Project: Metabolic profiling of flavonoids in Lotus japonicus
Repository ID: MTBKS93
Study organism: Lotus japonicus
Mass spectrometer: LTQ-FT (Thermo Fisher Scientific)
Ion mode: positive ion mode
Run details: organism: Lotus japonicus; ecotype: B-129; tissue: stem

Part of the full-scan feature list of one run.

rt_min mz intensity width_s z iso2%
39.67 733.231 1.9e4 9 - -
39.69 728.276 5.0e4 10 - -
39.69 748.313 2.5e4 10 - -
39.70 693.239 3.0e4 10 - -
39.70 271.188 2.0e4 4 - -
39.73 609.271 9.4e4 4 - -
39.73 272.192 2.1e4 2 - -
39.73 224.554 1.6e4 8 - -
39.75 919.190 4.7e4 8 1 -
39.75 249.206 4.3e4 9 - -
39.75 471.090 4.3e4 12 1 -
39.77 378.035 6.4e4 5 - -
39.77 224.554 1.7e4 6 - -
39.78 810.390 1.0e5 3 - -
39.78 1126.636 3.4e4 5 - -
39.78 551.341 2.3e4 5 - -
39.78 747.294 1.7e4 2 - -
39.80 271.188 2.3e4 7 - -
39.81 849.414 2.0e4 8 1 -
39.81 853.252 1.9e4 11 - -
39.84 235.180 1.6e4 8 - -
39.86 453.175 2.2e4 9 - -
39.88 562.843 1.7e4 50 - -
39.89 1101.655 2.3e4 8 - -
39.94 266.232 4.6e4 8 1 -
39.94 1255.621 3.5e4 10 1 -
39.94 380.032 2.3e4 38 - -
39.95 271.188 2.3e4 9 - -
39.97 378.035 7.2e4 11 - -
39.97 959.520 4.0e4 12 1 -
40.02 249.206 4.2e4 5 - -
40.06 249.206 4.7e4 7 - -
40.06 266.232 4.7e4 4 1 -
40.09 377.042 3.8e4 3 - -
40.09 378.035 6.4e4 7 - -
40.09 1239.600 2.3e4 9 1 -
40.11 644.312 5.3e4 10 1 -
40.11 1192.573 2.9e4 10 - -
40.11 649.267 2.7e4 10 1 -
40.13 376.038 6.9e4 37 - -
40.13 393.115 4.7e4 12 1 -
40.14 271.188 2.2e4 8 - -
40.15 810.394 7.8e4 3 - -
40.16 848.297 9.9e4 12 1 11
40.16 435.086 3.0e4 5 - -
40.16 853.253 1.6e4 13 1 -
40.17 756.271 8.4e4 11 1 -
40.17 891.158 3.4e4 6 1 -
40.17 561.832 2.8e4 673 - -
40.19 378.035 6.6e4 23 - -
40.19 271.188 1.8e4 4 - -
40.20 1139.613 2.3e4 5 - -
40.20 681.276 1.6e4 5 - -
40.20 249.206 4.5e4 6 - -
40.20 457.074 2.0e4 12 - -
40.21 1140.616 3.7e4 6 - -
40.21 534.246 2.7e4 4 - -
40.27 562.334 1.8e4 89 - -
40.28 249.206 4.1e4 7 - -
40.30 271.188 2.1e4 8 - -
40.34 1140.608 3.5e4 5 - -
40.35 266.232 5.0e4 14 - -
40.36 842.307 1.6e4 9 - -
40.37 610.275 7.1e4 4 - -
40.38 271.188 2.0e4 4 - -
40.41 376.038 6.6e4 8 - -
40.41 249.206 4.6e4 6 - -
40.41 564.207 1.7e4 12 1 -
40.42 207.161 8.2e4 3 - -
40.42 633.179 4.6e4 9 1 -
40.42 266.232 4.6e4 7 - -
40.42 611.197 3.9e4 10 1 -
40.42 808.265 3.0e4 10 1 -
40.44 533.129 5.1e4 10 1 -
40.44 1238.413 3.3e4 8 1 32
40.44 976.366 2.9e4 9 1 -
40.44 314.112 2.5e4 9 2 -
40.44 1101.655 2.1e4 9 - -
40.44 271.188 2.0e4 5 - -
40.45 1219.470 1.8e4 10 1 -
40.45 981.322 1.7e4 8 - -
40.46 367.179 6.0e4 7 - -
40.46 633.240 3.6e4 6 - -
40.46 814.964 3.1e4 3 - -
40.47 479.118 5.8e4 11 - -
40.49 371.131 3.4e4 8 - -
40.53 378.035 6.3e4 4 - -
40.53 266.232 4.8e4 4 1 -
40.53 249.206 4.4e4 14 - -
40.55 1123.639 7.6e4 15 - -
40.55 376.038 7.4e4 22 - -
40.55 1023.334 1.9e4 10 - -
40.56 919.190 8.7e4 8 1 -
40.56 224.554 3.4e4 8 - -
40.56 819.231 2.6e4 9 1 -
40.61 266.232 4.1e4 5 - -
40.61 271.188 2.4e4 7 - -
40.66 266.232 4.6e4 4 - -
40.67 380.033 6.4e4 3 - -
40.67 377.041 4.9e4 3 - -
40.67 367.230 2.0e4 3 - -
40.68 551.336 2.7e4 5 - -
40.70 720.289 3.7e4 9 1 -
40.70 1121.573 3.2e4 12 1 -
40.70 1136.584 2.5e4 7 - -
40.70 271.188 2.1e4 5 - -
40.73 249.206 4.3e4 6 - -
40.74 1103.657 2.9e4 4 - -
40.75 266.232 4.6e4 7 - -
40.76 489.195 5.7e4 10 - -
40.76 959.491 2.7e4 4 - -
40.77 844.265 7.6e4 12 1 12
40.77 378.035 6.9e4 11 - -
40.77 242.119 2.2e4 6 2 -
40.77 1102.659 1.8e4 7 - -
40.78 526.218 3.6e4 11 - -
40.80 959.521 6.8e4 11 - -
40.80 950.443 3.1e4 8 1 -
40.80 332.641 1.7e4 7 2 -
40.81 480.122 3.5e4 12 - -
40.81 681.276 2.4e4 10 1 -
40.81 955.399 2.4e4 7 1 -
40.81 1361.598 2.1e4 10 1 -
40.82 1139.611 3.6e4 3 - -
40.83 960.523 3.2e4 12 - -
40.83 647.271 1.8e4 7 - -
40.84 808.266 2.9e4 11 - -
40.84 689.205 1.8e4 9 - -
40.86 378.035 7.2e4 7 - -
40.86 684.250 5.8e4 11 1 -
40.86 249.206 4.7e4 8 - -
40.86 501.100 2.1e4 13 - -
40.86 550.249 1.8e4 16 - -
40.88 995.482 2.7e4 10 - -
40.88 271.188 2.2e4 8 - -
40.89 266.232 4.5e4 7 - -
40.90 379.039 2.6e4 6 - -
40.91 617.405 2.5e4 11 - -
40.92 990.526 1.1e5 10 1 18
40.92 271.188 2.1e4 4 - -
40.92 944.529 1.8e4 11 - -
40.93 1109.660 1.8e4 10 - -
40.94 1289.613 2.6e4 11 - -
40.94 817.219 1.8e4 9 - -
40.95 682.234 3.1e4 11 1 -
40.95 633.817 1.9e4 14 2 -
40.95 1105.578 1.9e4 10 - -
40.98 943.526 3.6e4 11 - -
40.98 1270.641 2.2e4 12 - -
41.00 561.832 3.0e4 121 2 -
41.00 1290.617 1.9e4 10 - -
41.01 379.037 3.6e4 3 - -
41.01 820.980 2.0e4 3 - -
41.02 859.250 7.4e4 10 1 14
41.03 881.233 2.8e4 8 1 -
41.05 1206.589 9.7e4 11 1 26
41.05 761.327 1.8e4 10 - -
41.06 376.038 6.8e4 7 - -
41.06 378.035 6.5e4 8 - -
41.06 603.798 2.1e4 8 2 -
41.08 760.323 5.3e4 10 - -
41.09 814.967 2.0e4 3 - -
41.09 765.279 1.7e4 8 - -
41.10 610.272 6.2e4 3 - -
41.10 471.090 2.4e4 9 - -
41.13 665.282 8.5e4 11 - -
41.14 271.188 2.6e4 9 - -
41.16 266.232 4.7e4 14 - -
41.16 667.297 2.5e4 15 1 -
41.16 681.277 1.9e4 9 1 -
41.17 541.298 5.8e4 12 - -
41.17 1126.642 3.4e4 3 - -
41.17 533.129 1.7e4 11 - -
41.17 378.035 7.1e4 8 - -
41.19 568.223 2.5e4 8 - -
41.19 410.219 2.2e4 10 - -
41.19 204.608 1.9e4 7 - -
41.19 272.477 1.8e4 9 - -
41.20 408.713 7.2e4 10 - -
41.20 839.406 2.0e4 8 1 -
41.21 380.034 6.7e4 3 - -
41.22 408.708 3.6e4 9 - -
41.22 562.843 1.6e4 28 - -
41.24 1139.608 3.3e4 7 - -
41.26 266.232 4.9e4 10 - -
41.26 536.343 1.6e4 11 - -
41.27 250.210 3.6e4 3 - -
41.28 976.547 9.2e4 10 1 -
41.28 981.502 1.8e4 9 - -
41.30 748.263 5.4e4 11 1 -
41.30 271.188 2.1e4 6 - -
41.30 617.405 2.0e4 8 - -
41.31 249.206 4.3e4 5 - -
41.31 848.297 1.7e4 12 - -
41.34 1101.655 2.3e4 12 - -
41.34 898.479 1.8e4 11 - -
41.34 1170.460 1.7e4 11 1 -
41.36 1206.589 6.4e4 10 1 24
41.36 697.308 2.7e4 11 - -
41.36 537.237 2.4e4 11 - -
41.36 235.180 2.0e4 5 - -
41.37 610.270 5.4e4 4 - -
41.39 536.234 1.0e5 12 - -
41.39 519.207 3.6e4 11 - -
41.39 1120.560 3.3e4 12 - -
41.41 378.035 6.6e4 16 - -
41.42 810.898 6.7e4 4 - -
41.44 1119.557 4.9e4 13 - -
41.44 235.180 1.6e4 6 - -
41.47 376.038 7.3e4 22 - -
41.47 559.362 2.0e4 116 1 -
41.48 660.250 6.3e4 9 1 -
41.48 266.232 4.6e4 12 - -
41.48 249.206 4.5e4 21 - -
41.48 366.176 1.7e4 8 - -
41.50 665.205 1.6e4 11 - -
41.51 541.189 4.6e4 3 - -
41.51 810.396 4.2e4 4 - -
41.52 378.035 6.3e4 3 - -
41.58 667.297 1.1e5 11 1 7
41.58 689.279 2.2e4 12 1 -
41.59 816.959 3.1e4 6 - -
41.59 266.232 4.8e4 6 - -
41.59 235.180 1.8e4 5 - -
41.61 990.526 4.3e4 10 1 -
41.61 802.276 1.8e4 9 1 -
41.62 551.340 3.6e4 3 - -
41.62 540.944 2.6e4 4 - -
41.63 378.035 6.5e4 12 - -
41.63 271.188 1.8e4 5 - -
41.64 848.297 1.8e4 18 - -
41.66 1007.357 5.0e4 10 - -
41.66 1011.310 1.8e4 12 1 -
41.67 971.318 6.1e4 11 1 15
41.69 1006.355 5.8e4 11 - -
41.69 949.346 2.4e4 11 - -
41.69 271.188 2.1e4 5 - -
41.70 814.966 3.7e4 5 - -
41.70 719.400 1.9e4 10 1 -
41.72 948.342 4.8e4 12 - -
41.73 1075.495 8.8e4 13 1 -
41.78 249.206 4.3e4 3 - -
41.78 1339.616 2.0e4 12 - -
41.81 815.276 2.4e4 13 - -
41.81 811.919 2.0e4 35 - -
41.83 378.035 6.6e4 6 - -
41.83 850.312 4.1e4 12 1 -
41.83 1270.613 2.6e4 11 1 -
41.83 235.180 1.8e4 9 - -
41.85 1126.636 3.3e4 4 - -
41.86 718.253 5.5e4 15 1 -
41.86 1269.610 3.3e4 13 - -
41.86 705.236 2.4e4 10 - -
41.91 570.239 1.9e4 9 - -
41.92 551.858 2.7e4 3 - -
41.92 376.038 7.5e4 48 - -
41.92 266.232 4.7e4 20 - -
41.93 379.038 3.1e4 3 - -
41.93 570.324 2.5e4 3 - -
41.94 550.849 2.1e4 52 - -
41.95 816.959 2.1e4 5 - -
41.95 249.206 4.7e4 12 - -
41.96 250.207 4.8e4 3 - -
41.97 748.263 6.6e4 11 1 16
41.97 1047.346 4.0e4 14 1 -
41.97 681.166 2.5e4 8 - -
41.98 1007.354 5.7e4 12 1 18
42.00 989.343 2.8e4 11 1 -
42.03 562.334 1.9e4 77 - -
42.05 249.206 4.6e4 16 1 -
42.06 1140.601 3.5e4 3 - -
42.08 378.035 7.0e4 19 - -
42.08 266.232 5.0e4 15 1 -
42.08 412.218 3.2e4 10 - -
42.08 1020.334 1.9e4 9 - -
42.11 271.188 2.4e4 10 - -
42.11 824.333 2.3e4 15 - -
42.12 540.947 2.4e4 5 - -
42.16 1338.632 1.7e4 10 - -
42.19 714.224 2.5e4 11 - -
42.24 271.188 2.2e4 8 - -
42.24 918.332 2.0e4 14 1 -
42.25 959.520 8.8e4 20 - -
42.25 641.208 2.6e4 9 1 -
42.25 1124.582 2.4e4 17 - -
42.26 379.038 4.6e4 3 - -
42.27 1143.555 4.2e4 22 1 28
42.27 560.787 3.8e4 18 2 -
42.27 494.259 3.4e4 10 - -
42.27 1146.383 1.8e4 12 - -
42.28 271.188 2.5e4 9 - -
42.30 738.297 3.6e4 10 - -
42.30 1044.397 2.0e4 13 - -
42.31 266.232 5.0e4 8 - -
42.31 249.206 4.4e4 8 - -
42.31 959.478 1.8e4 10 - -
42.33 812.990 3.2e4 121 1 -
42.34 459.223 3.0e4 11 - -
42.34 611.284 2.8e4 3 - -
42.37 615.131 2.7e4 3 - -
42.38 376.038 7.2e4 8 - -
42.38 882.339 2.8e4 11 1 -
42.38 285.120 2.5e4 9 - -
42.39 1292.590 5.3e4 12 1 -
42.39 1161.485 2.2e4 9 1 -
42.39 576.198 1.6e4 9 - -
42.41 816.985 7.0e4 102 - -
42.41 378.035 6.5e4 16 - -
42.41 550.849 2.0e4 29 1 -
42.42 575.194 4.6e4 12 - -
42.42 975.516 3.3e4 16 1 -
42.42 1101.655 2.3e4 10 - -
42.43 1126.641 3.4e4 4 - -
42.44 960.524 4.6e4 19 - -
42.44 688.242 3.1e4 13 - -
42.44 380.032 2.4e4 57 - -
42.44 813.463 2.3e4 9 - -
42.45 814.959 5.8e4 2 - -
42.45 572.243 2.2e4 8 - -
42.45 249.206 4.6e4 8 - -
42.47 419.097 5.0e4 12 - -
42.48 207.159 1.0e5 4 - -
42.50 266.232 4.7e4 8 - -
42.51 818.962 2.8e4 2 - -
42.52 628.317 6.0e4 11 1 -
42.52 718.253 3.6e4 16 1 -
42.52 541.298 3.5e4 13 - -
42.52 633.273 2.9e4 11 - -
42.53 271.188 2.2e4 4 - -
42.55 561.832 3.0e4 38 2 -
42.55 1006.355 2.0e4 9 - -
42.57 1121.723 4.4e4 3 - -
42.57 814.966 2.1e4 4 - -
42.57 1127.690 1.7e4 9 - -
42.58 378.035 6.8e4 7 - -
42.58 266.232 4.4e4 5 - -
42.58 249.206 4.3e4 5 - -
42.59 271.188 2.4e4 6 - -
42.59 1101.655 2.3e4 10 - -
42.60 377.041 4.2e4 3 - -
42.60 1289.530 2.7e4 6 - -
42.61 1367.443 1.8e4 12 1 -
42.63 633.799 3.5e4 23 2 -
42.63 782.380 2.7e4 13 - -
42.63 1136.556 2.0e4 25 - -
42.64 973.500 1.0e5 14 1 -
42.64 1268.547 2.3e4 17 1 -
42.64 1290.580 2.2e4 18 1 -
42.66 689.279 1.8e4 10 1 -
42.66 827.442 1.7e4 10 1 -
42.67 376.038 7.6e4 17 - -
42.67 378.035 6.9e4 5 - -
42.67 266.232 5.9e4 5 1 -
42.67 1289.577 3.8e4 15 - -
42.67 559.362 2.2e4 51 2 -
42.67 1119.684 1.9e4 6 - -
42.70 1139.601 4.7e4 4 - -
42.70 1275.598 3.9e4 12 - -
42.72 959.521 5.9e4 12 1 18
42.72 266.232 4.6e4 6 - -
42.72 626.809 3.8e4 11 2 -
42.72 271.188 2.4e4 6 - -
42.72 626.799 1.9e4 10 2 -
42.72 710.229 1.7e4 7 - -
42.73 975.492 3.0e4 4 - -
42.74 975.518 4.2e4 9 1 -
42.74 1276.602 3.1e4 9 1 -
42.74 1081.482 2.2e4 10 1 -
42.75 1107.558 1.9e4 7 1 -
42.77 249.206 4.3e4 11 - -
42.78 814.987 7.1e4 114 - -
42.78 894.375 6.2e4 12 1 17
42.78 859.338 5.8e4 10 1 -
42.78 1139.608 4.3e4 5 - -
42.78 1102.659 1.6e4 16 - -
42.79 676.192 3.3e4 7 - -
42.79 691.164 2.0e4 8 - -
42.81 378.035 6.9e4 13 - -
42.81 335.118 2.9e4 10 2 -
42.82 207.157 8.3e4 3 - -
42.82 1122.545 2.2e4 3 - -
42.82 634.802 2.1e4 2 - -
42.83 675.190 5.9e4 10 - -
42.83 653.208 3.4e4 11 1 -
42.83 617.186 2.0e4 8 - -
42.84 380.033 6.9e4 3 - -
42.85 459.222 9.8e4 13 1 -
42.85 249.206 4.4e4 14 - -
42.85 271.188 2.3e4 10 - -
42.85 499.215 2.2e4 12 - -
42.85 1091.562 1.8e4 16 1 -
42.86 1076.571 1.8e4 11 - -
42.88 1259.603 3.8e4 13 1 -
42.88 618.812 3.7e4 12 2 -
42.88 618.802 1.6e4 13 2 -
42.89 1239.131 6.2e4 3 - -
42.89 816.957 4.3e4 4 - -
42.89 943.526 5.6e4 11 1 23
42.89 818.982 4.4e4 162 - -
42.89 1240.629 3.0e4 12 - -
